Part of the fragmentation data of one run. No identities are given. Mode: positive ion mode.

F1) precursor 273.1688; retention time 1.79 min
# +++ [above 25% of base peak]
146.0596; 188.0704
# ++ [5-25%]
118.0655; 129.1015; 130.0633; 132.0813; 144.0819; 159.0925; 170.0588
# + [below 5%]
142.0673; 143.0725; 189.0706; 205.1022

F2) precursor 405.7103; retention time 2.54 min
# +++ [above 25% of base peak]
129.1013; 136.0748; 244.1301
# ++ [5-25%]
70.0653; 119.0485; 130.0479; 137.0754; 147.0436; 147.0764; 181.0982; 227.1027; 239.1502; 271.1159; 391.1947

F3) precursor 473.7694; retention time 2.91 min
# +++ [above 25% of base peak]
136.0745
# ++ [5-25%]
119.0472; 129.1008; 132.1005; 137.0771; 147.0416; 169.1333; 181.0958; 197.1274; 239.1488; 240.1330; 268.1651; 292.1267; 399.2591

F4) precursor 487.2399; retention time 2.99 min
# +++ [above 25% of base peak]
136.0740
# ++ [5-25%]
119.0477; 129.1005; 137.0775; 147.0423; 181.0956; 182.0800; 226.1166; 239.1479; 240.1331; 292.1277; 293.1117; 390.1635; 407.1901

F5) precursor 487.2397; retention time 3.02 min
# +++ [above 25% of base peak]
136.0740
# ++ [5-25%]
119.0477; 129.1007; 137.0775; 147.0422; 181.0959; 182.0794; 226.1173; 239.1486; 240.1331; 292.1269; 293.1120; 390.1633; 407.1891

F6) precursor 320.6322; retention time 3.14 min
# +++ [above 25% of base peak]
146.0585; 188.0689
# ++ [5-25%]
86.0951; 130.0630; 144.0785; 147.0624; 159.0902; 185.0224; 189.0710; 254.0428; 272.0522; 283.0246; 299.0633; 317.0743

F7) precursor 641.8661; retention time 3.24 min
# +++ [above 25% of base peak]
244.1267
# ++ [5-25%]
147.0752; 173.1265; 201.1214; 227.1012; 245.1300
# + [below 5%]
129.1011; 130.0472; 216.0965; 216.1312

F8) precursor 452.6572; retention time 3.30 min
# +++ [above 25% of base peak]
130.0635; 159.0894; 202.0151; 217.0377
# ++ [5-25%]
132.0788; 136.0737; 160.0935; 188.0696; 236.0007; 302.1045; 324.1035; 360.1209; 395.1430; 452.6588

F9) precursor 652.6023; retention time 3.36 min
# +++ [above 25% of base peak]
211.1420; 279.1312
# ++ [5-25%]
129.0986; 130.0475; 136.0734; 147.0748; 183.1474; 226.1165; 233.1263; 261.1205; 280.1344; 374.2028; 427.2501; 442.1891

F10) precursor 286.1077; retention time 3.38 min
# +++ [above 25% of base peak]
135.0786; 163.0731; 164.0808; 197.0603
# ++ [5-25%]
123.0419; 140.9982; 149.0577; 151.0561; 155.0139; 165.0837; 179.0501
# + [below 5%]
107.0839; 169.0664; 198.0619

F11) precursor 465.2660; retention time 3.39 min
# +++ [above 25% of base peak]
136.0737
# ++ [5-25%]
86.0953; 110.0697; 137.0773; 143.1141; 193.0945; 295.1577
# + [below 5%]
129.0979; 156.0721; 171.1090; 217.1273; 221.0884; 423.2332

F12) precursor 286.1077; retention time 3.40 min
# +++ [above 25% of base peak]
135.0779; 163.0732; 164.0805; 197.0602
# ++ [5-25%]
123.0424; 140.9979; 149.0584; 151.0547; 155.0139; 165.0835; 169.0657; 179.0515
# + [below 5%]
107.0840; 117.0686

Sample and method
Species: Mus musculus
Instrument: impact
Study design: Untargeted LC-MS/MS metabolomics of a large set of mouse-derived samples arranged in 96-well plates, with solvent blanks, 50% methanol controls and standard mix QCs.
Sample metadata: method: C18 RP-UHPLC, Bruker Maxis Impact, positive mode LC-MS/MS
